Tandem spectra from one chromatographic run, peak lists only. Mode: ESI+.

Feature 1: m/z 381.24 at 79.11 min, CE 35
++++ > 70 % at m/z 363.32.
+ ≤ 10 % at m/z 339.99,293.27,323.26,335.85,328.40,364.23,290.04,239.35,123.02.

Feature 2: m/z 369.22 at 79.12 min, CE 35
++++ > 70 % at m/z 351.28.
+++ 30–70 % at m/z 211.36,281.13,369.12,295.31.
++ 10–30 % at m/z 239.29,241.26,311.08,195.05,323.02,263.31,328.14.
+ ≤ 10 % at m/z 255.65.

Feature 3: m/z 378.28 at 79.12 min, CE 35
++++ > 70 % at m/z 361.16.
+++ 30–70 % at m/z 360.28,343.12,145.17,342.45.
++ 10–30 % at m/z 141.35,123.17,197.22,116.83,128.86,127.05,172.03,121.33,118.89.

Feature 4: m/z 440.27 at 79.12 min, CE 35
++++ > 70 % at m/z 422.12.
++ 10–30 % at m/z 423.19.

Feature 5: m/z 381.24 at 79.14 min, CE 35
++++ > 70 % at m/z 363.27.
+ ≤ 10 % at m/z 364.38,297.70,348.99,335.51,350.60,169.27,299.00,359.49,323.27,267.25,317.83,237.05,293.27.

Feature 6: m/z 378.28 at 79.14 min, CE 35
++++ > 70 % at m/z 361.11,360.19.
+++ 30–70 % at m/z 342.91.
++ 10–30 % at m/z 369.19,263.29,151.12,305.49,332.70,339.96,293.09,328.93,167.00,173.19.
+ ≤ 10 % at m/z 126.94.

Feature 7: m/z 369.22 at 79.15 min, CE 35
++++ > 70 % at m/z 351.22,281.33.
++ 10–30 % at m/z 267.03,253.31,151.20,327.19,249.42,223.27,225.21,295.12,179.36,265.17,273.25,360.30.

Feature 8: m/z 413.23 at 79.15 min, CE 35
++++ > 70 % at m/z 319.41,395.32,229.34.
+++ 30–70 % at m/z 281.84,135.00,367.07,257.08,255.28,381.44,311.94,304.23,301.14,201.30,298.03.

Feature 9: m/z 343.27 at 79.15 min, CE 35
++++ > 70 % at m/z 326.20.
++ 10–30 % at m/z 313.13.
+ ≤ 10 % at m/z 295.15,327.17,308.40,309.15.

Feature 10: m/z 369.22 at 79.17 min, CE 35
++++ > 70 % at m/z 351.22.
++ 10–30 % at m/z 253.28,185.05,217.04,263.24.
+ ≤ 10 % at m/z 341.56,207.33,267.38,327.14,248.83,161.34,181.37,311.11,295.51.

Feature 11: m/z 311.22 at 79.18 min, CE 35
++++ > 70 % at m/z 295.30.
++ 10–30 % at m/z 294.60,142.96.
+ ≤ 10 % at m/z 170.98,206.97,252.03,267.35,209.24,121.05,109.02,283.05,198.09,144.70,159.07.

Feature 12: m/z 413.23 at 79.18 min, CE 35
++++ > 70 % at m/z 395.30.
++ 10–30 % at m/z 399.96,353.36,275.04,265.15,313.38,237.10,339.14,227.24,403.70,271.18,371.84,257.07,323.23.

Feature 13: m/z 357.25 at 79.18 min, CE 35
++++ > 70 % at m/z 339.17.
++ 10–30 % at m/z 279.22,315.98.
+ ≤ 10 % at m/z 321.26,348.55,263.22,325.40,203.23,307.54,98.58,280.13,271.40,119.16,322.82.

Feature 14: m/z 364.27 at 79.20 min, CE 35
++++ > 70 % at m/z 346.92,346.05.
+++ 30–70 % at m/z 133.14,328.56,332.62,315.02.
++ 10–30 % at m/z 147.07,251.36,329.17,193.18,127.27,195.23,355.19,225.11.

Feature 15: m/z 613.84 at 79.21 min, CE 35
++++ > 70 % at m/z 528.52,460.96,209.27,252.21.
+++ 30–70 % at m/z 246.37,572.28,567.18,532.24,592.57,379.45,357.31,585.83.
++ 10–30 % at m/z 193.21.

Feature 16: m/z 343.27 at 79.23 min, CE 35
++++ > 70 % at m/z 325.29.
+ ≤ 10 % at m/z 307.33.

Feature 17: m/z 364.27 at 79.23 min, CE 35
++++ > 70 % at m/z 170.92,233.18,346.12,126.85,302.99.
+++ 30–70 % at m/z 137.11,347.19,125.00,242.62,141.43,108.92,251.29,223.13,253.36.

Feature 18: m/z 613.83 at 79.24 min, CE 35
++++ > 70 % at m/z 577.41,459.76,569.13.
+++ 30–70 % at m/z 513.94,596.63,237.06,322.03,267.01,435.56,505.11,595.25.
++ 10–30 % at m/z 578.01,475.42.

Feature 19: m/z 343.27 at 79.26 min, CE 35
++++ > 70 % at m/z 325.25.
+ ≤ 10 % at m/z 307.40.

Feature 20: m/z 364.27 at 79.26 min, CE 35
++++ > 70 % at m/z 346.19.
+++ 30–70 % at m/z 328.15,329.08.
++ 10–30 % at m/z 224.13,141.12,315.18,127.12,279.33,251.27.
+ ≤ 10 % at m/z 205.30,121.23,109.12,135.00,196.94.

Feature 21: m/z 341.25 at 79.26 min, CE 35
++++ > 70 % at m/z 323.34.
+ ≤ 10 % at m/z 245.22,247.44,305.45,173.19,299.28,175.09.

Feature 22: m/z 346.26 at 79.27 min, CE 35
++++ > 70 % at m/z 293.35,328.33.
+++ 30–70 % at m/z 311.10,329.26.
++ 10–30 % at m/z 275.19,150.99,251.29,183.33,241.17,169.15,174.10,211.06,279.33,137.12.

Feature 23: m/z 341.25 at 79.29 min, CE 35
++++ > 70 % at m/z 323.25.
+ ≤ 10 % at m/z 247.34.

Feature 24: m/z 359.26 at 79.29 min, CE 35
++++ > 70 % at m/z 341.25.
++ 10–30 % at m/z 251.31,265.33.
+ ≤ 10 % at m/z 323.26,247.06,233.02,130.46,309.33,204.21,275.20,168.00,236.00,255.08,197.01.

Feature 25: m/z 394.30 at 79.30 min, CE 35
++++ > 70 % at m/z 217.44,377.48.
+++ 30–70 % at m/z 327.23,376.15,334.34.
++ 10–30 % at m/z 219.27,363.35,263.87.

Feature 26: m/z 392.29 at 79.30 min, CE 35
++++ > 70 % at m/z 343.27.
+++ 30–70 % at m/z 279.95,149.98,374.97,374.26,279.09,117.00.
++ 10–30 % at m/z 213.34,260.54,167.16,203.12,225.04,161.14,247.12.

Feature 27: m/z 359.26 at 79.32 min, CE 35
++++ > 70 % at m/z 341.30.
++ 10–30 % at m/z 251.25.
+ ≤ 10 % at m/z 322.75,265.15,245.16,155.04,283.66,144.98,341.96,314.00,186.95,195.44,291.42,342.93.

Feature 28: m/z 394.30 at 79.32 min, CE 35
++++ > 70 % at m/z 377.27.
+++ 30–70 % at m/z 341.34.
++ 10–30 % at m/z 376.25,362.81,323.26,243.23,358.68,385.46,304.91.
+ ≤ 10 % at m/z 373.68,338.49,353.27,137.12,335.98.

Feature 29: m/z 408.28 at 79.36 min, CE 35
++++ > 70 % at m/z 390.49.
+++ 30–70 % at m/z 359.14,322.98,391.17.
++ 10–30 % at m/z 186.85,367.35,377.14,285.19,185.14,208.05,341.38,326.96,265.39,281.47.

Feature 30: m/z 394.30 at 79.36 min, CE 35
++++ > 70 % at m/z 345.08,353.19,377.33.
+++ 30–70 % at m/z 376.48.
++ 10–30 % at m/z 323.18.

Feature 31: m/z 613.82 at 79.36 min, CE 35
++++ > 70 % at m/z 596.44,595.44.
+++ 30–70 % at m/z 479.14.
++ 10–30 % at m/z 357.19,553.28,561.68,356.40,399.60,385.49,578.25,281.14,258.30,577.38,358.02.

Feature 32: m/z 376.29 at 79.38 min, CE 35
++++ > 70 % at m/z 341.21.
++ 10–30 % at m/z 359.12,327.25,283.54.
+ ≤ 10 % at m/z 148.03,309.11,151.12,267.38,281.09.

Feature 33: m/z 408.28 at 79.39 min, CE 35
++++ > 70 % at m/z 341.10,390.53.
+++ 30–70 % at m/z 323.34,355.24,273.39.
++ 10–30 % at m/z 372.96,187.13,123.14,366.90,107.36,322.46,138.84.
+ ≤ 10 % at m/z 279.76,145.00.

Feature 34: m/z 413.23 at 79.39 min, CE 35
++++ > 70 % at m/z 395.22.
++ 10–30 % at m/z 319.32,396.30,243.07,283.15.
+ ≤ 10 % at m/z 377.23,279.60,341.38,301.23,269.68,264.93,367.06,250.85,397.91.

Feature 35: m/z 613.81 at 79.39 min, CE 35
++++ > 70 % at m/z 577.25.
+++ 30–70 % at m/z 519.49,569.73,596.55,369.40,464.22.
++ 10–30 % at m/z 453.88.

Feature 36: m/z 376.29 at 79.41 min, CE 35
++++ > 70 % at m/z 358.98.
+++ 30–70 % at m/z 341.16.
++ 10–30 % at m/z 151.03.
+ ≤ 10 % at m/z 311.84,295.23,358.20,265.87,212.13,156.15,193.06,293.04,355.93,198.76,154.87.

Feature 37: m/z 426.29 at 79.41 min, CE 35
++++ > 70 % at m/z 408.37.
++ 10–30 % at m/z 379.63,409.51,245.23,283.41,339.06,380.35,337.47.
+ ≤ 10 % at m/z 147.26,395.28,366.18,281.25,228.65,390.16.

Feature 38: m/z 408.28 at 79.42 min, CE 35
++++ > 70 % at m/z 390.35.
+++ 30–70 % at m/z 391.09,323.32.
++ 10–30 % at m/z 341.15,372.18,314.57,207.63,264.89,318.05,337.56,313.13.
+ ≤ 10 % at m/z 389.31,355.49,384.82.

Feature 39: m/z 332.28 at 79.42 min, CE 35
++++ > 70 % at m/z 297.15,315.08,313.93.
+++ 30–70 % at m/z 283.01,190.78,279.29,247.09,155.00,287.42,137.02.
++ 10–30 % at m/z 134.96,179.93,256.44,197.31.

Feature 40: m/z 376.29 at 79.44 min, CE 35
++++ > 70 % at m/z 359.04.
+++ 30–70 % at m/z 341.36.
++ 10–30 % at m/z 267.10,226.05,293.30,290.92,259.27.
+ ≤ 10 % at m/z 318.90,151.14,133.12.

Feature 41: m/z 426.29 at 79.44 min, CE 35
++++ > 70 % at m/z 408.23.
++ 10–30 % at m/z 393.26,341.64,409.08,390.43,232.99,201.04,357.32.
+ ≤ 10 % at m/z 381.70.

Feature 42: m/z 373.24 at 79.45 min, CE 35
++++ > 70 % at m/z 283.33.
+++ 30–70 % at m/z 355.28,284.24.
++ 10–30 % at m/z 337.35,197.25,261.32,299.28.
+ ≤ 10 % at m/z 297.28,364.36,251.90,200.91,340.59,164.97,281.12.

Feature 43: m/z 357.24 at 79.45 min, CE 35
++++ > 70 % at m/z 339.35.
++ 10–30 % at m/z 315.70,263.17.
+ ≤ 10 % at m/z 245.34,157.14,316.37,201.08,325.54,340.05,313.36,342.36,293.72,160.95,290.18.

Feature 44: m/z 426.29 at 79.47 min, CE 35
++++ > 70 % at m/z 408.04.
++ 10–30 % at m/z 196.11,265.05,230.86,339.07.
+ ≤ 10 % at m/z 281.56,172.94,223.99,380.30,395.31,216.39,366.58,340.26,390.00.

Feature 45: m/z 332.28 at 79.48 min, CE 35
++++ > 70 % at m/z 247.97.
+++ 30–70 % at m/z 289.86.
++ 10–30 % at m/z 181.18,191.04,226.50,155.11,183.26,293.79,137.01,313.37,279.15,173.19.

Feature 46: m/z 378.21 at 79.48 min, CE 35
++++ > 70 % at m/z 360.39,361.09.
++ 10–30 % at m/z 343.12,288.69,345.63,334.31,175.35,337.16,223.27,144.68,161.25.
+ ≤ 10 % at m/z 195.12,275.24,142.85.

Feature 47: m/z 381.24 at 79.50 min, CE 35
++++ > 70 % at m/z 363.35.
++ 10–30 % at m/z 364.24,228.41,323.33.
+ ≤ 10 % at m/z 292.99,345.06,331.85,192.89,357.18,179.00,306.34,249.33.

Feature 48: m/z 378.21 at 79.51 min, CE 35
++++ > 70 % at m/z 314.66,237.30,347.14.
+++ 30–70 % at m/z 343.27,216.89,359.66,360.31,342.54,144.87,331.17.
++ 10–30 % at m/z 161.16,361.31,111.15,294.94.

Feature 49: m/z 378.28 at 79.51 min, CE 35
++++ > 70 % at m/z 361.40.
+++ 30–70 % at m/z 360.45,343.20.
++ 10–30 % at m/z 205.11,335.23,342.00,114.69,311.16,178.81,309.04,248.30,329.25,264.41,288.42.

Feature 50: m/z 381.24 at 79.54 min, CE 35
++++ > 70 % at m/z 363.30.
++ 10–30 % at m/z 364.33.
+ ≤ 10 % at m/z 339.75,345.42,371.63,265.44,305.04,312.41,327.10.

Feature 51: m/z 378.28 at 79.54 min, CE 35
++++ > 70 % at m/z 361.24,360.20.
+++ 30–70 % at m/z 288.83.
++ 10–30 % at m/z 369.85,343.05,193.17,337.30,290.16,135.02,329.13,335.38,114.69,112.92,292.27.

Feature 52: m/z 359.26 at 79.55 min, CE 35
++++ > 70 % at m/z 342.27.
++ 10–30 % at m/z 275.19,186.94.
+ ≤ 10 % at m/z 232.86,328.87,209.25,343.11,196.99,164.95,250.93,157.11,293.11,191.21,325.31.

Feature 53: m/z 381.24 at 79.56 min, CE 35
++++ > 70 % at m/z 363.33.
++ 10–30 % at m/z 361.22.
+ ≤ 10 % at m/z 344.97,151.98,296.22,235.23,265.31,225.37,281.03,319.33,278.99,366.64,323.13,339.11.

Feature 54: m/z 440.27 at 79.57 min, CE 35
++++ > 70 % at m/z 435.33,341.14,199.19,203.98.
+++ 30–70 % at m/z 157.10,348.06,352.25.
++ 10–30 % at m/z 405.01,351.34,228.08,396.52,195.05,421.81,185.31.

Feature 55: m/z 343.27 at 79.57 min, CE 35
++++ > 70 % at m/z 326.19.
+ ≤ 10 % at m/z 313.11,327.02,295.12,309.06.

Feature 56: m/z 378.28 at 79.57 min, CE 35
++++ > 70 % at m/z 360.27,361.04.
+++ 30–70 % at m/z 342.73.
++ 10–30 % at m/z 288.83,136.98,151.00,336.26,144.89,235.12,141.30,161.36,248.04,146.57,119.20.

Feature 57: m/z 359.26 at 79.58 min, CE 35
++++ > 70 % at m/z 342.31.
+++ 30–70 % at m/z 275.32.
++ 10–30 % at m/z 329.06,252.40,251.23,325.03,175.05,225.13,308.89,207.05,140.88,163.14,311.25.
+ ≤ 10 % at m/z 255.39.

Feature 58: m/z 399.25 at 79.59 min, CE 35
++++ > 70 % at m/z 381.23.
+++ 30–70 % at m/z 297.20,353.30.
++ 10–30 % at m/z 296.28,325.34,363.23,255.04,324.01,311.31,214.23,239.78,341.62,338.06.
+ ≤ 10 % at m/z 197.94.

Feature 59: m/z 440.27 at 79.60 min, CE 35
++++ > 70 % at m/z 421.73.
+++ 30–70 % at m/z 404.73,422.49,412.36,368.13,229.27.
++ 10–30 % at m/z 337.49,386.82,253.41,343.17,406.54,359.91,272.06,416.82.

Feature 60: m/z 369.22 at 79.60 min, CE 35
++++ > 70 % at m/z 351.30.
++ 10–30 % at m/z 221.05,281.17,263.25,181.07,253.06,295.28,327.26,269.45,125.02,293.52,231.31,193.17,241.25.

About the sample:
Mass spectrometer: LTQ-FT (Thermo Fisher Scientific)
This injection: blank injection
Dataset: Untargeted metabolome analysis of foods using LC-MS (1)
